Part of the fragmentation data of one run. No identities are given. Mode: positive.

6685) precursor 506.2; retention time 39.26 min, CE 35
m/z:488.2 int:1.00

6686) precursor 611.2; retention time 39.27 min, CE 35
m/z:594.2 int:0.41; m/z:576.0 int:0.36; m/z:558.1 int:0.18; m/z:553.8 int:0.04; m/z:492.2 int:0.14; m/z:490.1 int:0.23; m/z:474.3 int:0.08; m/z:466.0 int:0.39; m/z:465.2 int:0.12; m/z:450.2 int:1.00; m/z:449.2 int:0.41; m/z:448.0 int:0.46; m/z:447.2 int:0.14; m/z:432.2 int:0.34; m/z:431.4 int:0.07; m/z:420.1 int:0.07; m/z:414.2 int:0.24; m/z:413.3 int:0.06; m/z:411.7 int:0.04; m/z:370.4 int:0.10; m/z:369.3 int:0.07; m/z:346.0 int:0.08; m/z:345.0 int:0.08; m/z:330.5 int:0.05; m/z:304.1 int:0.66; m/z:303.1 int:0.42; m/z:227.9 int:0.04; m/z:210.1 int:0.05

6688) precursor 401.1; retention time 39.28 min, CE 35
m/z:400.8 int:0.05; m/z:392.2 int:0.08; m/z:383.1 int:1.00; m/z:382.1 int:0.23; m/z:365.3 int:0.12; m/z:363.4 int:0.08; m/z:357.3 int:0.15; m/z:355.2 int:0.11; m/z:341.1 int:0.17; m/z:340.0 int:0.04; m/z:339.3 int:0.08; m/z:327.0 int:0.04; m/z:326.3 int:0.04; m/z:324.2 int:0.06; m/z:311.1 int:0.07; m/z:306.9 int:0.04; m/z:304.2 int:0.07; m/z:291.4 int:0.07; m/z:264.3 int:0.05; m/z:239.2 int:0.09; m/z:212.7 int:0.04; m/z:195.1 int:0.04; m/z:189.1 int:0.07; m/z:183.0 int:0.06; m/z:177.1 int:0.74; m/z:170.1 int:0.04; m/z:165.9 int:0.08; m/z:146.0 int:0.04

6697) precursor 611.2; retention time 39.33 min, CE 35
m/z:593.0 int:0.46; m/z:575.1 int:0.55; m/z:557.1 int:0.22; m/z:539.1 int:0.06; m/z:526.9 int:0.03; m/z:491.1 int:0.09; m/z:489.1 int:0.22; m/z:473.1 int:0.06; m/z:465.0 int:0.71; m/z:450.2 int:0.03; m/z:449.1 int:1.00; m/z:447.1 int:0.57; m/z:431.1 int:0.27; m/z:429.1 int:0.03; m/z:413.1 int:0.13; m/z:369.2 int:0.05; m/z:345.1 int:0.24; m/z:303.1 int:0.68; m/z:281.1 int:0.03; m/z:195.0 int:0.03

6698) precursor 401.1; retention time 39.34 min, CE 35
m/z:392.4 int:0.06; m/z:391.6 int:0.03; m/z:388.4 int:0.05; m/z:384.2 int:0.05; m/z:383.2 int:1.00; m/z:382.4 int:0.33; m/z:372.3 int:0.04; m/z:370.4 int:0.04; m/z:365.2 int:0.05; m/z:357.1 int:0.15; m/z:351.6 int:0.04; m/z:341.5 int:0.08; m/z:326.1 int:0.06; m/z:304.0 int:0.04; m/z:297.8 int:0.04; m/z:290.2 int:0.05; m/z:281.1 int:0.10; m/z:271.0 int:0.04; m/z:239.1 int:0.24; m/z:223.4 int:0.04; m/z:209.1 int:0.05; m/z:194.8 int:0.05; m/z:193.9 int:0.04; m/z:189.0 int:0.09; m/z:177.1 int:0.79; m/z:175.1 int:0.03; m/z:145.2 int:0.03

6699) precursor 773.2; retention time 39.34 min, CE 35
m/z:756.8 int:0.26; m/z:755.3 int:0.60; m/z:754.2 int:0.87; m/z:719.1 int:0.21; m/z:716.1 int:0.21; m/z:706.9 int:0.24; m/z:641.1 int:0.20; m/z:639.7 int:0.25; m/z:635.4 int:0.24; m/z:627.2 int:0.48; m/z:626.1 int:0.90; m/z:611.1 int:0.61; m/z:610.3 int:0.25; m/z:609.4 int:0.17; m/z:608.4 int:0.21; m/z:606.4 int:0.24; m/z:593.1 int:0.88; m/z:577.4 int:0.23; m/z:575.2 int:0.29; m/z:557.2 int:0.69; m/z:491.0 int:0.54; m/z:489.2 int:1.00; m/z:473.1 int:0.44; m/z:465.1 int:0.32; m/z:464.3 int:0.51; m/z:463.2 int:0.21; m/z:449.1 int:0.49; m/z:447.3 int:0.56

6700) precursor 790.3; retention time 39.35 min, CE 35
m/z:778.9 int:0.06; m/z:772.3 int:0.11; m/z:771.1 int:0.14; m/z:745.4 int:0.09; m/z:728.3 int:0.10; m/z:724.3 int:0.11; m/z:659.8 int:0.07; m/z:656.3 int:0.07; m/z:652.3 int:0.05; m/z:643.2 int:0.08; m/z:641.5 int:0.06; m/z:628.5 int:0.13; m/z:627.5 int:0.10; m/z:610.9 int:1.00; m/z:607.5 int:0.06; m/z:593.2 int:0.08; m/z:567.0 int:0.05; m/z:545.9 int:0.05; m/z:506.3 int:0.05; m/z:495.4 int:0.05; m/z:489.4 int:0.04; m/z:465.0 int:0.17; m/z:449.0 int:0.34; m/z:431.1 int:0.04; m/z:415.4 int:0.05; m/z:345.2 int:0.12; m/z:303.2 int:0.17; m/z:302.0 int:0.05

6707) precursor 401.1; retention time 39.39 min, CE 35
m/z:392.0 int:0.04; m/z:391.4 int:0.05; m/z:383.1 int:1.00; m/z:382.1 int:0.20; m/z:357.3 int:0.06; m/z:356.3 int:0.05; m/z:355.4 int:0.10; m/z:338.2 int:0.05; m/z:326.1 int:0.07; m/z:317.2 int:0.03; m/z:311.2 int:0.05; m/z:304.3 int:0.03; m/z:299.4 int:0.04; m/z:285.2 int:0.04; m/z:281.1 int:0.04; m/z:279.9 int:0.06; m/z:269.5 int:0.06; m/z:263.2 int:0.06; m/z:257.2 int:0.08; m/z:239.0 int:0.27; m/z:227.0 int:0.26; m/z:217.0 int:0.03; m/z:207.1 int:0.04; m/z:195.0 int:0.06; m/z:177.0 int:0.70; m/z:175.0 int:0.08; m/z:120.8 int:0.04

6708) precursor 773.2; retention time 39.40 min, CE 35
m/z:755.2 int:0.92; m/z:754.2 int:0.69; m/z:715.1 int:0.49; m/z:706.6 int:0.34; m/z:683.1 int:0.19; m/z:681.9 int:0.19; m/z:672.4 int:0.29; m/z:652.1 int:0.19; m/z:627.3 int:0.31; m/z:626.2 int:0.66; m/z:625.2 int:0.51; m/z:611.2 int:0.58; m/z:610.2 int:1.00; m/z:608.4 int:0.37; m/z:606.3 int:0.22; m/z:592.4 int:0.30; m/z:575.2 int:0.62; m/z:491.1 int:0.26; m/z:488.8 int:0.61; m/z:473.2 int:0.22; m/z:465.2 int:0.25; m/z:464.3 int:0.85; m/z:463.2 int:0.25; m/z:449.2 int:0.25; m/z:447.3 int:0.34; m/z:446.6 int:0.25; m/z:345.1 int:0.19; m/z:303.2 int:0.30

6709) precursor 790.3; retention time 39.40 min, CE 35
m/z:773.3 int:0.40; m/z:772.1 int:0.20; m/z:771.2 int:0.21; m/z:754.3 int:0.15; m/z:753.4 int:0.11; m/z:745.7 int:0.11; m/z:743.7 int:0.15; m/z:724.3 int:0.13; m/z:723.4 int:0.30; m/z:720.7 int:0.09; m/z:719.1 int:0.09; m/z:697.5 int:0.13; m/z:688.0 int:0.22; m/z:672.0 int:0.26; m/z:645.1 int:0.27; m/z:627.3 int:0.41; m/z:623.2 int:0.13; m/z:611.0 int:1.00; m/z:596.3 int:0.10; m/z:557.2 int:0.18; m/z:451.5 int:0.12; m/z:449.3 int:0.16; m/z:448.7 int:0.29; m/z:318.1 int:0.24; m/z:317.2 int:0.16; m/z:303.3 int:0.13; m/z:270.4 int:0.09; m/z:219.3 int:0.11

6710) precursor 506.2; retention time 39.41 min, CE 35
m/z:489.4 int:1.00; m/z:488.8 int:0.34

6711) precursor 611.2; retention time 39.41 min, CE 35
m/z:604.2 int:0.16; m/z:598.0 int:0.18; m/z:595.1 int:0.99; m/z:594.5 int:0.19; m/z:588.3 int:0.12; m/z:585.5 int:0.13; m/z:584.6 int:0.26; m/z:577.1 int:0.24; m/z:569.5 int:0.39; m/z:559.2 int:0.18; m/z:556.3 int:0.25; m/z:553.2 int:0.16; m/z:498.4 int:0.28; m/z:496.4 int:0.13; m/z:493.3 int:0.31; m/z:491.3 int:0.26; m/z:486.7 int:0.12; m/z:469.1 int:0.25; m/z:467.0 int:0.47; m/z:456.8 int:0.11; m/z:451.2 int:1.00; m/z:450.2 int:0.51; m/z:449.1 int:0.41; m/z:433.1 int:0.20; m/z:349.3 int:0.16; m/z:307.1 int:0.14; m/z:306.2 int:0.18; m/z:289.4 int:0.13

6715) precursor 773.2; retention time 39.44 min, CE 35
m/z:755.4 int:0.52; m/z:754.4 int:1.00; m/z:737.0 int:0.15; m/z:718.8 int:0.13; m/z:706.2 int:0.17; m/z:652.0 int:0.09; m/z:627.3 int:0.34; m/z:626.1 int:0.99; m/z:611.1 int:0.43; m/z:610.3 int:0.35; m/z:609.2 int:0.14; m/z:608.5 int:0.27; m/z:606.1 int:0.11; m/z:592.7 int:0.13; m/z:584.4 int:0.13; m/z:575.1 int:0.10; m/z:544.4 int:0.16; m/z:517.3 int:0.10; m/z:505.2 int:0.11; m/z:473.3 int:0.16; m/z:471.2 int:0.14; m/z:465.4 int:0.10; m/z:464.3 int:0.31; m/z:463.2 int:0.23; m/z:447.4 int:0.10; m/z:446.1 int:0.26; m/z:413.0 int:0.10; m/z:344.3 int:0.12

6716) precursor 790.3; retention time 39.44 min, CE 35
m/z:776.2 int:0.23; m/z:773.1 int:0.27; m/z:772.3 int:0.11; m/z:763.4 int:0.13; m/z:762.7 int:0.11; m/z:753.8 int:0.31; m/z:746.3 int:0.20; m/z:738.3 int:0.13; m/z:721.7 int:0.16; m/z:714.2 int:0.11; m/z:699.7 int:0.20; m/z:666.3 int:0.15; m/z:643.2 int:0.14; m/z:642.4 int:0.21; m/z:628.2 int:0.12; m/z:610.9 int:1.00; m/z:592.2 int:0.15; m/z:589.4 int:0.10; m/z:559.5 int:0.10; m/z:542.4 int:0.10; m/z:508.8 int:0.14; m/z:465.5 int:0.18; m/z:449.0 int:0.25; m/z:413.4 int:0.16; m/z:319.0 int:0.49; m/z:318.2 int:0.35; m/z:317.2 int:0.13; m/z:303.2 int:0.25

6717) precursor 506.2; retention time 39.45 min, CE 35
m/z:489.2 int:1.00

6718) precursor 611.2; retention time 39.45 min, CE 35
m/z:602.0 int:0.10; m/z:600.5 int:0.10; m/z:595.4 int:1.00; m/z:594.6 int:0.55; m/z:577.1 int:0.15; m/z:551.1 int:0.36; m/z:530.2 int:0.09; m/z:527.4 int:0.16; m/z:511.4 int:0.19; m/z:498.3 int:0.13; m/z:490.0 int:0.13; m/z:482.2 int:0.12; m/z:473.2 int:0.09; m/z:469.1 int:0.10; m/z:468.5 int:0.15; m/z:466.4 int:0.09; m/z:451.1 int:0.31; m/z:450.1 int:0.24; m/z:449.1 int:0.29; m/z:369.4 int:0.15; m/z:368.2 int:0.09; m/z:367.1 int:0.09; m/z:349.4 int:0.27; m/z:331.2 int:0.23; m/z:330.3 int:0.14; m/z:306.3 int:0.15; m/z:305.4 int:0.23; m/z:304.0 int:0.11

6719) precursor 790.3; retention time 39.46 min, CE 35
m/z:780.8 int:0.16; m/z:773.3 int:1.00; m/z:772.4 int:0.51; m/z:755.4 int:0.41; m/z:747.3 int:0.54; m/z:746.4 int:0.19; m/z:737.9 int:0.89; m/z:736.2 int:0.20; m/z:720.3 int:0.29; m/z:715.5 int:0.30; m/z:707.6 int:0.45; m/z:703.4 int:0.19; m/z:701.5 int:0.20; m/z:694.0 int:0.48; m/z:671.4 int:0.30; m/z:645.3 int:0.23; m/z:642.7 int:0.18; m/z:629.6 int:0.21; m/z:628.2 int:0.23; m/z:612.0 int:0.36; m/z:610.8 int:0.62; m/z:598.9 int:0.39; m/z:587.0 int:0.41; m/z:546.5 int:0.28; m/z:528.0 int:0.26; m/z:500.9 int:0.23; m/z:445.2 int:0.20; m/z:432.4 int:0.50

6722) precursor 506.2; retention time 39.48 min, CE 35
m/z:489.1 int:1.00

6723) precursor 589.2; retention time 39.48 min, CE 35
m/z:579.7 int:0.11; m/z:571.2 int:1.00; m/z:570.3 int:0.57; m/z:561.9 int:0.11; m/z:553.3 int:0.12; m/z:545.3 int:0.15; m/z:544.5 int:0.14; m/z:538.2 int:0.39; m/z:523.6 int:0.10; m/z:518.5 int:0.19; m/z:517.0 int:0.07; m/z:501.3 int:0.13; m/z:474.1 int:0.09; m/z:456.2 int:0.26; m/z:440.4 int:0.07; m/z:427.2 int:0.31; m/z:403.6 int:0.07; m/z:402.1 int:0.07; m/z:393.9 int:0.08; m/z:383.2 int:0.14; m/z:365.5 int:0.08; m/z:342.3 int:0.12; m/z:341.2 int:0.07; m/z:339.2 int:0.07; m/z:323.9 int:0.08; m/z:287.3 int:0.07; m/z:264.9 int:0.09; m/z:207.0 int:0.11

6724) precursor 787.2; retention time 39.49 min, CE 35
m/z:769.3 int:0.06; m/z:768.3 int:0.07; m/z:742.6 int:0.05; m/z:667.3 int:0.03; m/z:641.0 int:0.28; m/z:625.3 int:0.21; m/z:607.1 int:0.04; m/z:503.3 int:0.03; m/z:479.1 int:0.19; m/z:463.2 int:0.06; m/z:462.2 int:0.06; m/z:359.2 int:0.03; m/z:317.1 int:1.00; m/z:302.3 int:0.04

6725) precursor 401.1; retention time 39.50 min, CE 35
m/z:392.7 int:0.09; m/z:386.2 int:0.06; m/z:385.0 int:0.07; m/z:384.2 int:1.00; m/z:383.6 int:0.15; m/z:378.3 int:0.06; m/z:361.0 int:0.03; m/z:359.2 int:0.16; m/z:357.1 int:0.06; m/z:356.3 int:0.08; m/z:348.2 int:0.04; m/z:342.7 int:0.04; m/z:340.3 int:0.04; m/z:328.1 int:0.05; m/z:326.2 int:0.06; m/z:321.7 int:0.06; m/z:296.3 int:0.05; m/z:229.3 int:0.03; m/z:214.0 int:0.03; m/z:196.4 int:0.06; m/z:189.1 int:0.05; m/z:186.1 int:0.04; m/z:179.0 int:0.06; m/z:178.0 int:0.18; m/z:177.0 int:0.16; m/z:176.1 int:0.04; m/z:159.2 int:0.04

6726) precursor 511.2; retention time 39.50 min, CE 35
m/z:493.2 int:0.21; m/z:467.3 int:1.00; m/z:450.6 int:0.03; m/z:449.3 int:0.03; m/z:447.3 int:0.04; m/z:425.3 int:0.09; m/z:420.9 int:0.04; m/z:393.1 int:0.14; m/z:375.1 int:0.11; m/z:349.2 int:0.07; m/z:270.9 int:0.04; m/z:263.2 int:0.03; m/z:244.9 int:0.03

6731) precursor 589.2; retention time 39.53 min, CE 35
m/z:580.4 int:0.08; m/z:571.2 int:1.00; m/z:570.4 int:0.98; m/z:563.1 int:0.16; m/z:553.3 int:0.26; m/z:547.4 int:0.11; m/z:545.3 int:0.14; m/z:544.3 int:0.22; m/z:541.4 int:0.11; m/z:538.9 int:0.21; m/z:538.1 int:0.51; m/z:528.3 int:0.20; m/z:525.2 int:0.08; m/z:507.8 int:0.08; m/z:502.3 int:0.27; m/z:500.4 int:0.13; m/z:498.2 int:0.08; m/z:456.1 int:0.51; m/z:441.1 int:0.10; m/z:438.2 int:0.16; m/z:428.2 int:0.08; m/z:427.2 int:0.20; m/z:413.1 int:0.11; m/z:391.4 int:0.08; m/z:321.6 int:0.08; m/z:289.0 int:0.08; m/z:231.0 int:0.41; m/z:221.2 int:0.14

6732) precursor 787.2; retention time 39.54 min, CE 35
m/z:769.2 int:0.05; m/z:768.2 int:0.04; m/z:641.2 int:0.15; m/z:624.9 int:0.19; m/z:607.2 int:0.03; m/z:589.1 int:0.07; m/z:571.1 int:0.05; m/z:520.9 int:0.04; m/z:503.3 int:0.04; m/z:479.0 int:0.21; m/z:463.3 int:0.03; m/z:462.5 int:0.08; m/z:461.3 int:0.04; m/z:359.1 int:0.04; m/z:317.1 int:1.00

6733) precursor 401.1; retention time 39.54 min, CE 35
m/z:392.9 int:0.19; m/z:385.3 int:0.22; m/z:384.3 int:1.00; m/z:383.6 int:0.78; m/z:382.8 int:0.12; m/z:379.3 int:0.08; m/z:374.4 int:0.10; m/z:367.3 int:0.05; m/z:365.1 int:0.08; m/z:359.1 int:0.39; m/z:356.8 int:0.22; m/z:340.7 int:0.10; m/z:339.0 int:0.07; m/z:329.1 int:0.08; m/z:326.4 int:0.05; m/z:321.2 int:0.18; m/z:313.2 int:0.06; m/z:312.4 int:0.30; m/z:260.2 int:0.05; m/z:239.2 int:0.10; m/z:226.9 int:0.07; m/z:220.9 int:0.09; m/z:213.1 int:0.05; m/z:189.2 int:0.15; m/z:188.1 int:0.05; m/z:186.4 int:0.06; m/z:178.0 int:0.70; m/z:177.0 int:0.49

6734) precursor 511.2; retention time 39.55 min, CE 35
m/z:493.2 int:0.16; m/z:468.3 int:0.03; m/z:467.2 int:1.00; m/z:449.2 int:0.06; m/z:425.3 int:0.08; m/z:393.1 int:0.05; m/z:349.4 int:0.03; m/z:288.9 int:0.04; m/z:263.3 int:0.04; m/z:245.1 int:0.04

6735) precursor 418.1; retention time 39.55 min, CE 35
m/z:410.3 int:0.63; m/z:405.3 int:0.19; m/z:400.3 int:1.00; m/z:399.3 int:0.73; m/z:390.5 int:0.17; m/z:383.2 int:0.14; m/z:380.3 int:0.10; m/z:372.4 int:0.21; m/z:371.2 int:0.30; m/z:342.4 int:0.23; m/z:338.3 int:0.33; m/z:315.2 int:0.12; m/z:312.9 int:0.17; m/z:303.2 int:0.43; m/z:302.0 int:0.25; m/z:290.4 int:0.18; m/z:286.2 int:0.45; m/z:279.2 int:0.14; m/z:277.1 int:0.16; m/z:270.2 int:0.11; m/z:264.3 int:0.18; m/z:249.1 int:0.18; m/z:247.4 int:0.17; m/z:227.1 int:0.14; m/z:214.1 int:0.28; m/z:193.0 int:0.10; m/z:186.1 int:0.10; m/z:177.0 int:0.17

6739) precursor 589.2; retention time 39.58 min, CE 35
m/z:580.7 int:0.12; m/z:572.2 int:0.07; m/z:571.1 int:1.00; m/z:570.3 int:0.48; m/z:563.2 int:0.10; m/z:555.4 int:0.08; m/z:553.1 int:0.22; m/z:547.1 int:0.20; m/z:545.2 int:0.09; m/z:544.5 int:0.09; m/z:538.8 int:0.29; m/z:527.6 int:0.07; m/z:526.2 int:0.09; m/z:522.6 int:0.09; m/z:469.1 int:0.10; m/z:449.3 int:0.06; m/z:427.0 int:0.14; m/z:419.6 int:0.06; m/z:418.2 int:0.06; m/z:385.9 int:0.06; m/z:383.3 int:0.06; m/z:379.3 int:0.06; m/z:343.4 int:0.06; m/z:342.2 int:0.15; m/z:312.2 int:0.11; m/z:247.1 int:0.10; m/z:231.2 int:0.51; m/z:215.1 int:0.06

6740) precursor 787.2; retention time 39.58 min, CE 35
m/z:769.3 int:0.04; m/z:768.4 int:0.05; m/z:641.0 int:0.22; m/z:625.1 int:0.20; m/z:607.2 int:0.05; m/z:589.2 int:0.09; m/z:571.2 int:0.06; m/z:487.1 int:0.03; m/z:479.2 int:0.20; m/z:462.9 int:0.07; m/z:461.1 int:0.03; m/z:359.2 int:0.04; m/z:317.1 int:1.00; m/z:302.2 int:0.04

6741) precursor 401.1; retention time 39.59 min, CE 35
m/z:393.3 int:0.07; m/z:386.9 int:0.07; m/z:385.2 int:0.07; m/z:384.2 int:1.00; m/z:383.4 int:0.31; m/z:376.8 int:0.15; m/z:374.0 int:0.10; m/z:372.7 int:0.09; m/z:366.3 int:0.23; m/z:359.2 int:0.74; m/z:357.3 int:0.10; m/z:356.6 int:0.07; m/z:351.9 int:0.10; m/z:325.9 int:0.14; m/z:321.4 int:0.26; m/z:316.1 int:0.11; m/z:312.1 int:0.12; m/z:310.0 int:0.07; m/z:269.1 int:0.13; m/z:239.2 int:0.08; m/z:235.0 int:0.08; m/z:215.2 int:0.10; m/z:213.0 int:0.13; m/z:189.9 int:0.13; m/z:189.2 int:0.21; m/z:177.9 int:0.56; m/z:177.0 int:0.30; m/z:175.1 int:0.07

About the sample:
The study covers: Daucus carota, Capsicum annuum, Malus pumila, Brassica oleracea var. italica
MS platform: LTQ-FT (Thermo Fisher Scientific)
Sample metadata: organism: Citrus sinensis; isolate: KDRI2022_SE62_KP011; tissue: peeled fruit
Title: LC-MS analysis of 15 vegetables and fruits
